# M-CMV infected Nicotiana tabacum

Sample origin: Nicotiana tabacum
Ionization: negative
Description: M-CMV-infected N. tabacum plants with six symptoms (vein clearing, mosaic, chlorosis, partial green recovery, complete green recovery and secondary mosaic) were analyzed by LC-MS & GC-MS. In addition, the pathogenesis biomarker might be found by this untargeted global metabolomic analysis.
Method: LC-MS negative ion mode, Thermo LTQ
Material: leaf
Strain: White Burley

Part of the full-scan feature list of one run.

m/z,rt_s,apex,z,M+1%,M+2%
246.2,115,5.6e2,-,-,-
712.4,115,5.5e2,-,-,-
306.2,115,5.3e2,-,-,-
294.2,115,5.0e2,-,-,-
716.6,115,5.0e2,1,70,-
307.1,115,2.9e3,1,22,-
217.0,115,1.6e3,-,-,-
240.1,115,1.3e3,-,-,-
358.2,115,1.2e3,-,-,-
216.0,115,1.1e3,-,-,-
215.1,115,9.6e2,-,-,-
228.2,115,9.1e2,-,-,-
383.2,115,6.4e2,-,-,-
352.2,115,5.6e2,-,-,-
234.2,116,5.5e2,-,-,-
398.9,116,2.7e3,-,-,-
270.1,116,2.0e3,-,-,-
96.3,116,1.9e3,-,-,-
487.4,116,1.8e3,1,28,-
398.1,116,1.2e3,-,-,-
235.1,116,1.0e3,-,-,-
420.9,116,9.1e2,-,-,-
332.9,116,9.0e2,-,-,-
260.1,116,6.8e2,-,-,-
275.2,116,4.9e2,-,-,-
551.2,117,1.7e3,-,-,-
210.0,117,1.5e3,-,-,-
236.1,117,1.5e3,-,-,-
635.5,117,1.4e3,1,45,-
224.0,117,1.1e3,-,-,-
369.2,117,9.6e2,-,-,-
248.2,117,9.4e2,-,-,-
449.2,117,8.7e2,1,38,-
400.2,117,7.4e2,-,-,-
351.2,117,5.6e2,-,-,-
222.1,117,2.0e3,-,-,-
258.2,117,1.8e3,-,-,-
243.1,117,1.6e3,-,-,-
208.0,117,1.4e3,-,-,-
403.2,117,1.0e3,-,-,-
